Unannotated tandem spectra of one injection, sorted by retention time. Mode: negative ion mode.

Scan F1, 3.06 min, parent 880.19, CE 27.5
m/e	intensity %
836.14	22.7
837.00	3.4
842.91	7.4
843.60	9.3
849.23	5.0
858.13	100.0
859.07	22.1
864.97	13.2
865.62	10.7

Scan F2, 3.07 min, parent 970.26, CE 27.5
m/e	intensity %
349.16	6.7
737.22	30.9
737.97	7.8
745.99	7.6
777.11	17.0
786.01	39.8
786.95	7.9
916.92	3.1
917.57	3.2
951.82	55.5
952.66	100.0
953.58	7.6
960.99	6.5

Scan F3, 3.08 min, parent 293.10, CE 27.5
m/e	intensity %
249.05	100.0
250.06	14.6

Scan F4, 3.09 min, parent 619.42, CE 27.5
m/e	intensity %
208.04	16.2
209.07	3.8
210.97	15.8
226.16	24.5
227.06	3.3
264.10	6.0
280.22	3.3
293.17	4.8
301.15	3.9
335.36	6.4
340.29	9.1
357.13	7.4
358.29	3.4
372.14	4.9
409.27	15.8
410.33	6.6
448.55	3.9
449.30	4.9
454.26	5.7
455.36	3.8
461.34	3.4
470.17	7.2
504.29	41.7
505.38	14.8
575.31	100.0
576.35	34.4
596.06	3.4
600.05	6.5
601.19	11.5

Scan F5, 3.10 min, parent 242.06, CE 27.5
m/e	intensity %
224.88	100.0
225.99	8.0

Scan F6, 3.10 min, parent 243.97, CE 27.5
m/e	intensity %
225.93	7.5
227.02	100.0

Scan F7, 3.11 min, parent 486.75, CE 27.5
m/e	intensity %
224.97	6.1
227.01	5.0
242.02	100.0
243.01	19.4
243.94	78.7

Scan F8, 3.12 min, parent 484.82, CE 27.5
m/e	intensity %
224.94	4.3
242.02	100.0

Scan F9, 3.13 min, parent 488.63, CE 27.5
m/e	intensity %
224.91	4.5
226.08	4.6
227.00	3.0
242.00	89.6
243.00	91.0
243.91	100.0
245.03	85.7
265.11	15.7

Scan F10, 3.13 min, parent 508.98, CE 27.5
m/e	intensity %
224.89	17.5
225.98	3.5
226.92	16.0
242.00	100.0
242.98	17.8
243.94	86.2
245.05	8.1

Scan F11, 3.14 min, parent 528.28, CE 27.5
m/e	intensity %
300.18	5.1
334.10	26.7
335.16	5.4
366.11	100.0
367.12	16.3
390.12	3.9
508.96	7.1
510.07	4.2

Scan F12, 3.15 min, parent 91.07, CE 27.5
m/e	intensity %
58.83	4.7
70.99	6.6
88.98	3.8
90.96	100.0

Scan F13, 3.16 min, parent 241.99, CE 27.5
m/e	intensity %
224.98	100.0
225.93	8.3

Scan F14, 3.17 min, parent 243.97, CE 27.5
m/e	intensity %
225.32	6.4
226.03	13.9
226.88	100.0
227.99	7.7

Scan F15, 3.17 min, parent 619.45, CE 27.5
m/e	intensity %
208.16	18.4
211.06	18.9
226.12	25.8
264.16	4.4
409.32	12.5
410.21	3.3
504.29	17.3
505.32	7.2
508.30	3.9
531.38	6.5
544.38	3.0
574.28	6.0
575.30	100.0
576.37	37.9
588.90	3.7
600.08	4.6
601.30	15.7
602.19	4.5
610.44	5.2

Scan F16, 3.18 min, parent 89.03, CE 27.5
m/e	intensity %
59.01	1.0
88.90	100.0

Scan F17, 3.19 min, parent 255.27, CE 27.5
m/e	intensity %
73.89	8.1
127.26	4.5
157.01	3.7
159.99	5.0
161.06	4.5
167.19	3.5
180.16	7.5
180.89	6.5
183.95	3.4
193.07	4.7
195.59	14.6
199.73	5.7
208.30	4.8
209.97	14.0
210.99	100.0
212.10	51.5
213.20	8.4
214.16	10.3
224.12	22.0
226.08	5.7
227.17	11.6
228.13	13.2
233.01	6.8
235.86	13.6
237.12	99.1
238.14	33.8
240.16	46.7
241.01	9.3
245.25	8.3
255.28	89.9

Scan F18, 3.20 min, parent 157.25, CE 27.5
m/e	intensity %
98.91	0.6
112.07	1.6
113.08	5.4
120.07	0.5
125.92	0.5
127.01	1.3
139.11	5.1
157.09	100.0

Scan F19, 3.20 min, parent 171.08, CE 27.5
m/e	intensity %
88.11	1.4
108.03	1.2
109.00	3.0
110.92	3.6
112.07	2.6
121.99	1.3
125.06	4.6
126.20	5.9
127.03	28.7
140.13	2.7
141.14	2.0
142.91	3.5
144.17	4.0
151.79	2.4
153.07	31.0
154.07	1.9
155.04	1.3
171.14	100.0

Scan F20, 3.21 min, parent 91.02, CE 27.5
m/e	intensity %
58.94	5.8
70.95	6.9
88.87	2.8
90.97	100.0

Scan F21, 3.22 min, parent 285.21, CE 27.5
m/e	intensity %
109.15	3.4
113.02	10.3
130.96	100.0
170.00	3.4
174.10	3.0
191.30	3.0
194.03	13.0
197.11	44.5
210.06	73.5
211.08	25.8
213.26	3.4
214.71	3.2
221.90	6.0
223.15	13.2
224.19	9.2
224.97	7.3
226.05	3.1
237.95	7.6
239.97	10.5
241.21	75.3
242.11	26.9
243.87	5.5
244.90	3.9
249.25	7.3
256.05	6.8
265.88	25.4
267.14	28.6
268.09	9.8
276.36	7.1

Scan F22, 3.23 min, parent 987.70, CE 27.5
m/e	intensity %
765.79	22.4
766.50	14.6
855.38	3.9
867.97	5.1
876.00	8.0
877.08	100.0
907.04	4.7
928.52	3.3
942.28	3.1
962.55	3.5
964.77	4.5
968.87	10.2
969.84	4.1
970.54	3.8
972.73	5.7
977.96	5.4

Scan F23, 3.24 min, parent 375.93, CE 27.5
m/e	intensity %
332.07	100.0
333.24	6.0
359.09	3.8

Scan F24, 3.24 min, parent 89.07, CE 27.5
m/e	intensity %
59.08	0.5
71.07	0.7
88.89	100.0

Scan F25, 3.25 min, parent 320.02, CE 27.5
m/e	intensity %
256.10	16.7
275.14	4.7
276.15	7.0
288.05	100.0

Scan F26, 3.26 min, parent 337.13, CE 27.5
m/e	intensity %
293.07	100.0
294.10	13.1

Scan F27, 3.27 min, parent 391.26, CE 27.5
m/e	intensity %
229.22	6.8
243.25	7.1
271.20	5.5
301.23	100.0
302.73	9.5
303.34	20.8
304.27	4.7
330.34	9.9
331.29	24.4
355.19	3.4
372.21	4.3
373.18	11.4
374.03	3.8

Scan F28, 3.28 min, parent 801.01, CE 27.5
m/e	intensity %
689.90	100.0
690.52	85.1

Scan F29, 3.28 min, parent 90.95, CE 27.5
m/e	intensity %
59.00	4.4
70.97	6.4
88.93	3.9
90.93	100.0

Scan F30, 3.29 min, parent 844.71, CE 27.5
m/e	intensity %
733.57	100.0
734.46	10.7
812.98	3.6

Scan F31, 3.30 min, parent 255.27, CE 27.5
m/e	intensity %
73.92	6.9
130.98	7.3
180.19	11.8
192.11	3.8
193.31	3.4
194.88	3.1
198.11	4.0
210.08	7.3
211.19	100.0
212.22	5.7
225.49	3.1
226.12	7.0
227.67	9.3
234.20	5.2
235.26	5.0
236.19	8.7
237.05	25.6
255.12	58.5

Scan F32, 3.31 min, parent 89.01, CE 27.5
m/e	intensity %
87.94	5.5
88.93	100.0

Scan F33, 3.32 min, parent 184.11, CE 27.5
m/e	intensity %
71.05	6.7
89.03	43.4
92.23	8.4
93.12	3.8
96.79	3.5
101.05	4.8
108.97	16.1
113.11	5.2
123.78	5.1
125.08	8.9
136.94	8.3
139.08	90.6
140.04	5.2
141.01	21.6
143.09	5.9
151.09	6.3
165.02	100.0
166.13	3.8
167.03	19.0
168.08	14.6
183.79	5.0

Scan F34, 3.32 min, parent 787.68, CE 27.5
m/e	intensity %
743.23	58.5
744.12	6.9
769.62	15.7
770.39	7.2
775.49	100.0
776.66	8.3
779.63	3.8

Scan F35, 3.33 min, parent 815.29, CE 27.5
m/e	intensity %
699.26	12.5
708.02	12.8
797.80	100.0
798.59	73.9
806.59	28.1

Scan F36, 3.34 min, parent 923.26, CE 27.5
m/e	intensity %
637.46	12.4
641.72	9.6
663.37	8.8
702.42	22.9
719.58	11.8
767.85	8.0
770.54	38.5
794.25	17.0
802.24	7.6
810.00	20.5
812.05	8.6
819.85	21.5
822.41	7.3
833.19	21.8
847.82	34.4
848.72	9.3
856.92	9.4
868.82	18.6
873.20	14.8
874.44	16.8
878.19	9.6
878.91	19.0
883.94	8.5
884.85	14.4
885.93	21.4
890.42	18.8
891.75	100.0
892.49	14.7
895.58	36.4
903.39	15.3
904.69	34.1
905.72	20.2
907.05	14.5
907.98	19.3
912.81	28.2
914.08	31.2

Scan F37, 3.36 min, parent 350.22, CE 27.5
m/e	intensity %
211.05	16.3
245.13	25.7
263.03	100.0
264.18	3.7

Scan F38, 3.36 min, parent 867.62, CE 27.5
m/e	intensity %
438.32	15.4
482.23	24.2
483.16	7.2
534.45	5.5
746.77	14.0
787.38	10.8
791.74	6.1
795.30	36.9
796.05	69.4
801.69	6.7
808.24	7.3
809.58	17.9
814.49	8.5
815.78	15.5
816.60	16.9
822.15	10.4
823.40	11.4
830.42	19.8
831.33	21.9
836.41	30.1
837.29	16.8
838.06	35.1
838.90	13.3
839.61	5.4
843.60	10.3
844.40	12.0
845.35	78.2
846.23	100.0
847.06	16.2
849.63	6.0
850.50	8.9
852.40	30.3
853.28	37.3
854.06	11.0
857.82	8.9
858.53	6.8

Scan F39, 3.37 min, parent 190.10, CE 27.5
m/e	intensity %
146.93	100.0
147.91	9.6
174.99	14.0
190.03	39.7

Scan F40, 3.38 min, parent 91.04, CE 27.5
m/e	intensity %
58.86	4.8
70.95	6.9
89.01	3.4
90.92	100.0

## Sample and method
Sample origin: Rattus norvegicus
MS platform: Thermo Q Exactive Orbitrap
Study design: Study of cerebral metabolite pools in rat brain after acute cocaine injection and after withdrawal following repeated cocaine, compared with controls.
Preparation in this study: Brain hemisphere flash frozen in liquid nitrogen; reversed phase ACE Excel 2 C18-PFP column (100 x 2.1 mm, 2 um); Thermo Q Exactive Orbitrap, positive and negative modes.
Material: brain tissue
Method: negative mode, reversed phase C18-PFP
Sample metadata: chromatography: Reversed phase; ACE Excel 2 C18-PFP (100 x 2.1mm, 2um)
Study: Cocaine administration and withdrawal
